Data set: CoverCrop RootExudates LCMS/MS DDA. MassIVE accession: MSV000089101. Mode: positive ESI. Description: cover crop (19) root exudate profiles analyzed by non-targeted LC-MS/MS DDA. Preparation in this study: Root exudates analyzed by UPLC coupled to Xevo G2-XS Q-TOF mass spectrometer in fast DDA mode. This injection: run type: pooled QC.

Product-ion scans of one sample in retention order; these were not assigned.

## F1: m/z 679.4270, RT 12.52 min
Ion m/z = 112.118, 177.946, 217.161, 265.166, 282.196, 308.249, 391.241, 416.054, 423.235, 438.177, 443.171, 500.314, 587.368, 623.368, 633.253, 639.359, 639.377, 642.447
Int. = 45, 47, 45, 43, 47, 49, 57, 49, 45, 69, 100, 49, 55, 45, 47, 49, 78, 47

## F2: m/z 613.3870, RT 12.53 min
Ion m/z = 97.106, 153.130, 270.249, 293.214, 294.926, 309.191, 312.301, 320.310, 343.187, 385.764, 443.348, 447.753, 451.884, 548.088
Int. = 57, 74, 53, 51, 58, 51, 100, 64, 45, 45, 49, 51, 74, 87

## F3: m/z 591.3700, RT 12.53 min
Ion m/z = 100.122, 140.067, 175.139, 255.131, 266.993, 278.135, 278.176, 279.033, 294.287, 408.228, 434.271, 453.279, 489.401, 531.387, 555.412, 559.943, 572.032, 574.639
Int. = 52, 40, 43, 43, 38, 44, 44, 40, 100, 54, 56, 38, 52, 54, 51, 83, 68, 52

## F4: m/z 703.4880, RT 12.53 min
Ion m/z = 131.069, 215.142, 222.174, 234.186, 250.179, 339.315, 355.348, 411.926, 469.798, 477.769, 486.337, 573.978, 575.365, 580.005, 664.915, 668.479, 670.971, 703.498
Int. = 2, 2, 2, 2, 2, 2, 2, 2, 2, 2, 4, 2, 3, 2, 2, 2, 3, 100

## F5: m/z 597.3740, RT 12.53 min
Ion m/z = 108.088, 140.987, 155.010, 175.141, 195.148, 215.165, 312.944, 320.059, 391.383, 403.244, 417.764, 427.237, 467.409, 536.379, 539.347, 549.353, 579.254, 582.226
Int. = 45, 48, 39, 59, 57, 79, 39, 45, 43, 84, 41, 100, 52, 80, 52, 39, 43, 48

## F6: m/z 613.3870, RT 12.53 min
Ion m/z = 117.057, 133.085, 133.092, 135.119, 211.113, 211.123, 234.050, 307.202, 346.180, 351.257, 373.242, 376.754, 393.297, 409.269, 446.162, 475.799, 509.047, 519.358
Int. = 28, 100, 53, 35, 28, 51, 30, 30, 40, 25, 27, 32, 68, 30, 34, 25, 27, 27

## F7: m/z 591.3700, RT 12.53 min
Ion m/z = 121.099, 161.020, 189.105, 198.150, 245.000, 287.155, 301.086, 308.128, 313.178, 361.304, 461.306, 465.352, 500.344, 520.821, 534.246, 551.335, 553.817, 558.518
Int. = 44, 38, 40, 42, 36, 55, 55, 44, 38, 42, 38, 38, 38, 45, 38, 100, 40, 44

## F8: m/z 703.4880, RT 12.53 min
Ion m/z = 195.121, 215.151, 219.152, 292.220, 387.235, 388.373, 391.217, 432.173, 457.328, 536.292, 575.338, 588.986, 622.989, 637.434, 646.410, 666.860, 669.413, 703.496
Int. = 1, 1, 1, 2, 3, 2, 1, 1, 2, 1, 1, 1, 1, 1, 1, 1, 2, 100

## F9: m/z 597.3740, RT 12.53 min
Ion m/z = 89.059, 89.067, 117.089, 133.081, 212.033, 214.126, 233.178, 309.038, 359.083, 367.214, 396.255, 398.269, 461.289, 481.213, 488.761, 519.326, 569.375, 580.416
Int. = 30, 47, 23, 49, 25, 100, 33, 33, 24, 29, 31, 29, 46, 39, 48, 41, 36, 41

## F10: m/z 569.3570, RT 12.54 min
Ion m/z = 80.956, 125.134, 133.084, 138.083, 139.914, 204.085, 227.211, 233.160, 240.183, 259.121, 269.896, 283.269, 287.127, 307.028, 335.154, 389.252, 445.002, 497.677
Int. = 78, 48, 100, 85, 50, 76, 67, 61, 74, 52, 57, 61, 65, 50, 76, 48, 52, 100

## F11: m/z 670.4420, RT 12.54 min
Ion m/z = 117.085, 136.094, 166.124, 188.099, 286.124, 373.133, 379.265, 459.310, 495.113, 504.291, 506.385, 515.791, 586.011, 631.081, 641.906, 641.924, 642.440, 670.436
Int. = 4, 5, 6, 4, 4, 4, 5, 5, 4, 7, 6, 5, 8, 6, 6, 6, 8, 100

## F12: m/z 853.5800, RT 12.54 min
Ion m/z = 222.097, 233.160, 288.082, 337.225, 415.701, 479.320, 521.227, 584.098, 593.382, 607.447, 641.441, 656.383, 699.318, 756.440, 762.452, 781.027, 795.427, 853.569
Int. = 6, 9, 5, 5, 5, 5, 5, 5, 5, 6, 8, 5, 9, 5, 5, 5, 5, 100

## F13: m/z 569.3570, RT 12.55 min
Ion m/z = 133.091, 138.097, 156.106, 162.113, 224.132, 258.064, 274.216, 313.234, 323.174, 328.237, 329.204, 431.192, 469.801, 491.076, 524.384, 529.303, 551.459, 557.930
Int. = 81, 47, 69, 47, 50, 38, 47, 45, 53, 38, 52, 41, 57, 100, 41, 81, 71, 52

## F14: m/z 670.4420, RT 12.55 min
Ion m/z = 59.050, 217.108, 240.120, 260.001, 266.199, 283.006, 297.190, 367.305, 385.274, 386.162, 398.253, 407.985, 454.316, 502.290, 504.148, 589.176, 641.439, 670.450
Int. = 12, 8, 11, 8, 8, 10, 9, 11, 10, 8, 15, 34, 8, 100, 10, 12, 8, 48

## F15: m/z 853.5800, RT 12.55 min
Ion m/z = 211.006, 355.075, 383.213, 422.493, 647.150, 656.226, 687.409, 711.527, 715.510, 725.537, 739.906, 765.329, 781.947, 810.944, 812.955, 814.208, 825.761, 853.574
Int. = 10, 7, 8, 7, 6, 7, 6, 6, 7, 6, 9, 24, 7, 7, 7, 7, 17, 100

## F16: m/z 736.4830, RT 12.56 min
Ion m/z = 258.140, 423.022, 435.198, 490.675, 499.863, 525.833, 540.301, 553.890, 599.361, 606.859, 614.380, 630.845, 665.462, 672.995, 690.293, 700.236, 700.424, 736.490
Int. = 1, 2, 1, 1, 1, 1, 1, 1, 1, 1, 1, 1, 1, 1, 1, 1, 1, 100

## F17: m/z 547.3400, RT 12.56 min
Ion m/z = 87.044, 201.093, 247.172, 263.164, 267.067, 269.045, 269.131, 290.169, 315.104, 347.255, 433.426, 435.168, 454.731, 464.970, 466.184, 486.430, 501.190, 529.424
Int. = 37, 61, 39, 49, 61, 39, 39, 43, 51, 65, 61, 53, 43, 100, 49, 39, 53, 94

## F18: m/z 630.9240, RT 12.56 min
Ion m/z = 81.033, 105.071, 133.079, 177.117, 216.167, 319.163, 358.181, 371.249, 372.247, 414.807, 423.237, 440.813, 447.186, 488.335, 525.444, 585.403, 597.897, 630.919
Int. = 47, 48, 30, 33, 34, 33, 42, 38, 37, 30, 38, 30, 28, 33, 29, 57, 30, 100

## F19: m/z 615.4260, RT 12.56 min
Ion m/z = 126.131, 133.082, 133.090, 178.117, 245.022, 245.194, 263.026, 291.218, 328.199, 335.213, 385.146, 410.275, 459.081, 504.142, 570.340, 575.376, 575.496, 588.252
Int. = 43, 100, 41, 41, 43, 53, 62, 43, 41, 55, 47, 91, 43, 40, 41, 53, 45, 53

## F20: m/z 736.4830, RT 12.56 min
Ion m/z = 100.113, 117.091, 219.071, 241.165, 280.833, 347.130, 432.818, 436.272, 443.067, 513.142, 534.148, 558.541, 622.676, 639.622, 660.841, 671.450, 705.581, 708.461
Int. = 49, 46, 68, 46, 42, 47, 46, 100, 53, 49, 67, 58, 51, 46, 42, 39, 46, 53

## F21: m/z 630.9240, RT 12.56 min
Ion m/z = 115.076, 117.094, 177.119, 178.140, 203.111, 235.163, 247.192, 255.166, 427.277, 427.358, 429.276, 429.295, 476.267, 569.420, 572.671, 585.753, 603.343, 604.247
Int. = 59, 59, 100, 55, 41, 41, 54, 37, 45, 41, 37, 71, 39, 43, 61, 55, 41, 43

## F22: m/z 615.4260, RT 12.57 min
Ion m/z = 89.064, 117.093, 133.082, 149.032, 172.112, 179.151, 189.067, 191.057, 221.152, 238.113, 238.948, 317.209, 355.092, 416.265, 435.239, 529.428, 597.698, 603.561
Int. = 52, 41, 34, 78, 36, 41, 41, 45, 100, 57, 34, 34, 45, 43, 53, 52, 41, 38

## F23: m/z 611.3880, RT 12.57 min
Ion m/z = 118.095, 133.103, 188.078, 255.986, 311.296, 313.314, 321.208, 325.653, 329.153, 351.311, 376.108, 415.934, 423.249, 430.494, 439.143, 460.425, 590.392, 593.611
Int. = 39, 59, 100, 39, 85, 61, 77, 36, 49, 36, 36, 49, 61, 43, 43, 36, 57, 38

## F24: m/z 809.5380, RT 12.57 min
Ion m/z = 140.068, 320.957, 332.222, 363.225, 470.197, 486.139, 569.376, 655.904, 666.368, 712.791, 725.461, 752.471, 765.667, 773.616, 781.517, 792.470, 793.355, 801.444
Int. = 47, 76, 66, 74, 47, 61, 79, 53, 50, 63, 50, 74, 100, 53, 58, 50, 55, 84

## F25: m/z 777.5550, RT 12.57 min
Ion m/z = 147.094, 149.026, 187.123, 255.160, 355.082, 371.116, 372.113, 428.283, 438.212, 517.026, 597.879, 609.343, 610.355, 666.383, 737.492, 737.952, 742.520, 777.563
Int. = 3, 5, 15, 4, 3, 4, 5, 3, 5, 3, 4, 12, 4, 4, 4, 4, 6, 100

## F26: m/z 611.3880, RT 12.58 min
Ion m/z = 191.065, 276.220, 281.044, 283.121, 283.273, 307.044, 311.300, 312.148, 327.296, 346.161, 374.282, 406.203, 453.444, 464.290, 515.932, 519.104, 529.241, 559.568
Int. = 43, 38, 34, 45, 38, 34, 34, 98, 34, 36, 34, 47, 36, 60, 100, 36, 55, 48

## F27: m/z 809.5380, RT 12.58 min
Ion m/z = 175.140, 213.119, 214.158, 251.123, 252.039, 363.238, 591.080, 608.571, 609.046, 618.000, 664.951, 688.766, 765.010, 765.510, 768.432, 782.167, 793.535, 809.534
Int. = 4, 5, 7, 4, 4, 5, 4, 4, 6, 4, 5, 8, 5, 4, 5, 4, 7, 100

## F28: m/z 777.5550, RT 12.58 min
Ion m/z = 133.089, 206.142, 233.183, 371.102, 463.280, 490.268, 560.392, 573.229, 573.391, 587.198, 609.353, 657.170, 692.362, 726.915, 736.499, 760.613, 768.497, 777.545
Int. = 25, 15, 33, 25, 14, 14, 23, 17, 18, 17, 39, 20, 14, 19, 19, 15, 15, 100

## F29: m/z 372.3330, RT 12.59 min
Ion m/z = 137.134, 175.066, 188.150, 210.130, 217.045, 243.132, 249.147, 256.271, 257.133, 267.001, 268.002, 302.247, 316.179, 331.128, 355.059, 355.078, 356.265, 372.331
Int. = 9, 10, 8, 14, 9, 14, 17, 14, 9, 100, 15, 10, 9, 9, 13, 14, 24, 24

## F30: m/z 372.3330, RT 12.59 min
Ion m/z = 73.044, 73.056, 158.066, 163.141, 175.062, 252.979, 254.284, 267.000, 268.010, 283.136, 286.257, 308.019, 311.294, 311.306, 353.011, 355.071, 355.207, 372.337
Int. = 10, 9, 8, 8, 8, 10, 14, 100, 13, 11, 13, 8, 8, 8, 11, 22, 13, 19

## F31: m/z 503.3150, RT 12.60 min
Ion m/z = 137.091, 161.058, 165.035, 198.188, 225.090, 241.041, 245.231, 247.100, 281.050, 295.173, 295.188, 315.109, 353.189, 358.070, 410.110, 411.262, 428.091, 462.376
Int. = 20, 20, 20, 20, 23, 26, 24, 34, 27, 20, 100, 23, 20, 23, 24, 58, 28, 24

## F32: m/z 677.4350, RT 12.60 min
Ion m/z = 59.047, 83.087, 89.061, 215.125, 239.096, 298.983, 351.166, 372.205, 527.505, 528.316, 529.857, 579.367, 596.176, 618.969, 633.379, 642.914, 643.410, 649.931
Int. = 42, 63, 42, 40, 42, 40, 50, 54, 42, 42, 75, 42, 46, 46, 100, 58, 46, 58

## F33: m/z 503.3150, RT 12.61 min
Ion m/z = 156.095, 165.164, 180.899, 181.068, 213.022, 215.038, 247.125, 252.181, 272.064, 304.877, 317.328, 318.857, 319.112, 326.969, 379.821, 403.121, 443.357, 486.357
Int. = 26, 25, 26, 34, 45, 23, 22, 28, 69, 25, 67, 32, 29, 100, 84, 25, 25, 24

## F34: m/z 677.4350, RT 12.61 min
Ion m/z = 219.066, 269.031, 284.263, 422.881, 468.319, 510.799, 574.994, 584.382, 617.364, 622.783, 630.032, 636.401, 637.315, 641.316, 641.444, 642.387, 643.429, 677.436
Int. = 3, 4, 4, 3, 4, 4, 3, 6, 4, 7, 3, 4, 4, 4, 4, 4, 4, 100

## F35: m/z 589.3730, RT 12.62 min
Ion m/z = 101.092, 114.092, 123.121, 166.110, 234.226, 304.105, 313.184, 369.792, 376.792, 401.287, 447.006, 493.097, 517.360, 522.791, 549.199, 568.881, 572.779, 579.352
Int. = 34, 28, 35, 32, 28, 28, 28, 42, 86, 69, 45, 49, 34, 40, 31, 100, 29, 37

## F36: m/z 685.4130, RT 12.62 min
Ion m/z = 199.135, 200.230, 234.178, 277.053, 367.245, 398.270, 450.453, 463.562, 468.301, 475.758, 524.275, 559.152, 629.310, 644.454, 653.397, 667.442, 681.044, 685.421
Int. = 6, 5, 4, 4, 5, 4, 7, 6, 4, 4, 5, 5, 4, 7, 6, 4, 10, 100

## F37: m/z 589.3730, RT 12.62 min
Ion m/z = 101.069, 117.094, 149.098, 402.307, 403.292, 417.030, 424.269, 450.266, 459.305, 487.537, 529.314, 533.838, 543.335, 543.467, 568.362, 568.871, 572.429, 578.650
Int. = 60, 58, 53, 91, 100, 69, 80, 73, 67, 64, 98, 62, 49, 62, 56, 53, 53, 51

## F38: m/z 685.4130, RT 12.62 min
Ion m/z = 101.074, 103.038, 213.153, 282.190, 353.231, 386.251, 393.859, 397.222, 515.267, 525.345, 563.358, 575.433, 625.443, 626.402, 640.160, 640.328, 642.461, 645.067
Int. = 42, 29, 39, 30, 100, 48, 27, 27, 27, 27, 35, 34, 27, 30, 82, 40, 66, 34

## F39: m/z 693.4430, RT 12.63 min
Ion m/z = 154.181, 203.995, 244.185, 247.067, 355.232, 401.328, 434.251, 501.083, 516.652, 540.357, 540.507, 589.383, 627.385, 633.159, 636.137, 636.186, 641.936, 649.424
Int. = 23, 46, 33, 62, 24, 25, 31, 43, 25, 100, 63, 24, 23, 41, 40, 25, 36, 23

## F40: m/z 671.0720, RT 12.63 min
Ion m/z = 156.042, 269.187, 290.116, 393.233, 421.494, 439.288, 509.894, 512.506, 523.639, 528.103, 559.344, 614.876, 641.450, 641.922, 641.953, 642.445, 652.573, 653.362
Int. = 31, 19, 27, 21, 31, 40, 25, 27, 28, 23, 19, 100, 79, 22, 61, 29, 39, 25

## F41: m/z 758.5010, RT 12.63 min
Ion m/z = 89.065, 140.082, 175.138, 203.076, 233.038, 269.142, 283.045, 332.096, 415.035, 491.253, 500.095, 502.409, 581.982, 636.431, 737.545, 740.569, 753.435, 758.508
Int. = 1, 2, 2, 2, 2, 2, 2, 2, 2, 2, 3, 2, 2, 3, 1, 2, 2, 100

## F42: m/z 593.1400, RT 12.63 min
Ion m/z = 73.045, 73.050, 112.115, 147.061, 221.086, 222.079, 251.286, 256.211, 267.002, 267.020, 267.994, 281.059, 355.060, 355.071, 356.074, 415.048, 489.059, 519.382
Int. = 12, 9, 10, 19, 66, 8, 20, 8, 37, 13, 8, 13, 22, 100, 92, 21, 9, 14

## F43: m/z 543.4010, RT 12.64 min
Ion m/z = 178.102, 216.993, 221.229, 247.059, 266.943, 273.024, 279.032, 301.178, 367.989, 370.277, 400.963, 434.320, 442.796, 503.231, 503.364, 508.207, 525.429, 533.176
Int. = 76, 43, 67, 49, 51, 49, 100, 57, 51, 63, 51, 41, 47, 82, 41, 55, 65, 53

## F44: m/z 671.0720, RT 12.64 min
Ion m/z = 117.088, 131.071, 195.154, 302.080, 334.831, 351.234, 365.243, 383.796, 459.760, 508.063, 517.071, 626.624, 631.221, 641.449, 641.964, 642.446, 642.934, 645.606
Int. = 42, 100, 70, 68, 56, 58, 46, 60, 54, 44, 52, 58, 44, 86, 78, 44, 58, 98

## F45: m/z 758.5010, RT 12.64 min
Ion m/z = 118.097, 153.165, 175.125, 189.048, 217.041, 421.945, 441.003, 562.975, 590.254, 645.030, 645.294, 656.405, 662.064, 686.958, 705.368, 727.982, 741.764, 758.508
Int. = 2, 1, 2, 1, 2, 1, 2, 2, 2, 1, 1, 1, 3, 1, 1, 1, 3, 100

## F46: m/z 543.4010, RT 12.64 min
Ion m/z = 125.136, 174.982, 204.120, 247.053, 248.139, 261.111, 264.156, 289.083, 315.186, 327.236, 357.110, 362.307, 372.164, 387.230, 402.220, 417.759, 428.743, 485.361
Int. = 69, 94, 81, 100, 92, 67, 75, 64, 56, 53, 67, 56, 58, 58, 56, 64, 61, 56

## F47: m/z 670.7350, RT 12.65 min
Ion m/z = 117.095, 170.091, 219.071, 292.148, 303.974, 350.912, 426.812, 475.008, 501.337, 502.279, 503.310, 592.444, 641.396, 641.443, 642.446, 650.742, 658.624, 670.741
Int. = 10, 19, 4, 4, 4, 3, 4, 4, 4, 5, 5, 3, 3, 4, 6, 5, 5, 100

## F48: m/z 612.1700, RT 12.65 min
Ion m/z = 59.050, 101.058, 114.138, 120.991, 133.087, 184.203, 223.061, 227.193, 267.125, 283.843, 303.144, 355.193, 357.125, 369.070, 431.270, 496.320, 566.312, 572.118
Int. = 47, 64, 94, 49, 100, 51, 51, 51, 68, 53, 51, 53, 57, 47, 49, 51, 85, 53

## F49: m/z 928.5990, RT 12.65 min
Ion m/z = 444.214, 459.321, 463.530, 591.996, 633.162, 638.034, 651.547, 653.265, 661.057, 680.346, 712.451, 786.161, 799.810, 805.281, 844.380, 885.078, 916.221, 928.595
Int. = 1, 1, 1, 1, 2, 2, 1, 1, 1, 3, 3, 2, 1, 1, 2, 3, 1, 100

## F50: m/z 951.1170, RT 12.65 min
Ion m/z = 111.044, 349.260, 419.128, 475.527, 476.352, 618.236, 623.336, 641.390, 650.421, 656.081, 817.502, 855.955, 859.551, 868.951, 875.604, 879.420, 924.045, 951.108
Int. = 1, 1, 1, 1, 2, 1, 1, 1, 1, 1, 1, 1, 1, 1, 2, 1, 1, 100

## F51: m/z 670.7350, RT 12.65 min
Ion m/z = 207.065, 285.136, 321.240, 369.187, 387.201, 436.369, 451.083, 494.880, 502.290, 602.187, 612.711, 641.433, 641.944, 642.073, 642.938, 654.388, 654.418, 670.734
Int. = 11, 12, 12, 12, 10, 12, 15, 10, 11, 12, 19, 32, 38, 10, 21, 12, 12, 100

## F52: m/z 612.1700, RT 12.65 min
Ion m/z = 73.030, 117.085, 125.104, 266.999, 281.050, 297.084, 356.077, 390.905, 400.280, 421.255, 528.224, 569.390, 572.217, 575.381, 595.432, 601.386, 604.333, 606.255
Int. = 30, 29, 39, 32, 50, 32, 36, 100, 74, 30, 36, 34, 45, 61, 34, 32, 32, 36

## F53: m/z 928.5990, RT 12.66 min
Ion m/z = 232.137, 657.458, 703.554, 796.574, 865.054, 928.592
Int. = 1, 1, 1, 1, 1, 100

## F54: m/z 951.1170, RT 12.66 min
Ion m/z = 287.692, 487.339, 510.268, 562.090, 564.721, 575.382, 612.376, 770.420, 774.794, 868.954, 908.112, 948.549, 949.479, 951.107
Int. = 1, 1, 1, 1, 1, 1, 1, 1, 1, 1, 1, 1, 1, 100

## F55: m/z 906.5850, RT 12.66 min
Ion m/z = 568.547, 749.961, 863.594, 906.580
Int. = 1, 1, 1, 100

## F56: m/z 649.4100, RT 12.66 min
Ion m/z = 117.090, 157.124, 166.094, 175.139, 266.177, 275.135, 350.253, 396.756, 428.329, 433.316, 483.280, 578.257, 602.541, 607.452, 610.220, 626.740, 631.475, 649.420
Int. = 3, 3, 3, 5, 3, 3, 3, 3, 3, 3, 3, 3, 3, 9, 3, 3, 3, 100

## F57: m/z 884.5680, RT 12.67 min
Ion m/z = 595.720, 599.199, 747.476, 818.571, 884.567
Int. = 1, 1, 1, 1, 100

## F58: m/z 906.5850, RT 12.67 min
Ion m/z = 906.580, 906.719, 907.080
Int. = 100, 1, 99

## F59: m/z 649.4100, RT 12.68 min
Ion m/z = 96.081, 112.116, 137.102, 225.069, 233.176, 241.119, 263.185, 345.007, 345.240, 365.080, 432.426, 440.367, 482.288, 528.423, 547.236, 622.312, 627.396, 631.473
Int. = 44, 37, 37, 46, 39, 39, 39, 70, 54, 70, 43, 48, 57, 50, 39, 80, 100, 50

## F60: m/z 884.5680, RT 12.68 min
Ion m/z = 884.567, 885.067
Int. = 89, 100

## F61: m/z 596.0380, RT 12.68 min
Ion m/z = 89.061, 144.075, 166.088, 188.098, 188.106, 210.118, 232.139, 465.262, 469.366, 480.367, 507.295, 596.040
Int. = 39, 38, 73, 45, 57, 35, 90, 85, 36, 43, 100, 41

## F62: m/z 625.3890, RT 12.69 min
Ion m/z = 114.898, 144.077, 166.094, 232.125, 254.141, 444.063, 471.328, 571.795, 579.568, 584.365, 597.704, 598.700, 614.942, 625.394
Int. = 12, 23, 30, 12, 15, 12, 19, 18, 11, 19, 35, 12, 13, 100

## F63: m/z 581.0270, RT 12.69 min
Ion m/z = 133.082, 144.077, 144.085, 166.092, 177.117, 188.101, 192.957, 331.183, 369.319, 402.309, 538.307, 558.658, 569.328, 578.989
Int. = 52, 100, 53, 85, 57, 81, 33, 73, 33, 44, 32, 37, 47, 44

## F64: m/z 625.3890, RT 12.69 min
Ion m/z = 79.058, 144.081, 166.094, 232.139, 250.800, 281.062, 389.270, 425.347, 450.669, 493.272, 540.669, 566.322, 567.384, 570.087, 590.313, 597.698, 609.415, 620.929
Int. = 64, 38, 57, 37, 71, 48, 58, 88, 31, 38, 33, 33, 63, 41, 38, 48, 64, 100

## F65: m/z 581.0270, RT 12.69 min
Ion m/z = 89.059, 133.087, 144.076, 166.094, 177.116, 188.103, 188.116, 221.139, 377.218, 553.352
Int. = 25, 32, 100, 36, 47, 17, 17, 16, 25, 21

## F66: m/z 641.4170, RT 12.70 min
Ion m/z = 640.419, 640.921, 641.373, 641.432, 641.745
Int. = 1, 1, 1, 100, 1

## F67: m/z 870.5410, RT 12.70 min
Ion m/z = 89.064, 423.918, 707.264, 840.561, 841.038, 841.542, 842.859, 870.539
Int. = 1, 1, 1, 1, 2, 1, 2, 100

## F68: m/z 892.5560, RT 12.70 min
Ion m/z = 59.051, 295.180, 305.167, 309.190, 333.052, 414.815, 436.776, 583.039, 597.719, 645.682, 798.068, 835.042, 841.081, 862.546, 863.044, 863.090, 885.122, 892.554
Int. = 1, 1, 1, 1, 1, 1, 1, 1, 1, 1, 1, 1, 1, 1, 2, 5, 1, 100

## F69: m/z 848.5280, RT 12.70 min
Ion m/z = 221.138, 645.061, 807.013, 848.526
Int. = 1, 1, 1, 100

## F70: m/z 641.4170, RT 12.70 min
Ion m/z = 640.931, 641.432
Int. = 2, 100

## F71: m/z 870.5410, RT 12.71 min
Ion m/z = 133.089, 212.140, 820.025, 841.059, 841.542, 842.053, 843.055, 870.541
Int. = 1, 1, 1, 1, 1, 1, 1, 100

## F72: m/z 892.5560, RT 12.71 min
Ion m/z = 89.058, 265.161, 344.259, 458.892, 510.656, 597.378, 697.065, 811.966, 820.060, 862.543, 863.032, 863.058, 863.087, 863.540, 863.560, 864.054, 892.555
Int. = 1, 1, 1, 1, 1, 1, 1, 1, 1, 2, 2, 2, 2, 2, 1, 2, 100

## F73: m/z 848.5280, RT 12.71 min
Ion m/z = 133.091, 265.167, 598.061, 818.525, 819.035, 819.547, 848.526
Int. = 1, 1, 1, 1, 1, 1, 100

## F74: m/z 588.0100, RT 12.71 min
Ion m/z = 119.091, 133.085, 144.076, 144.084, 144.090, 177.109, 201.113, 219.182, 235.136, 315.173, 415.025, 568.014, 568.030, 568.355, 568.685, 568.719, 569.028, 569.350
Int. = 16, 17, 39, 47, 11, 21, 12, 11, 27, 13, 12, 16, 14, 100, 71, 12, 31, 11
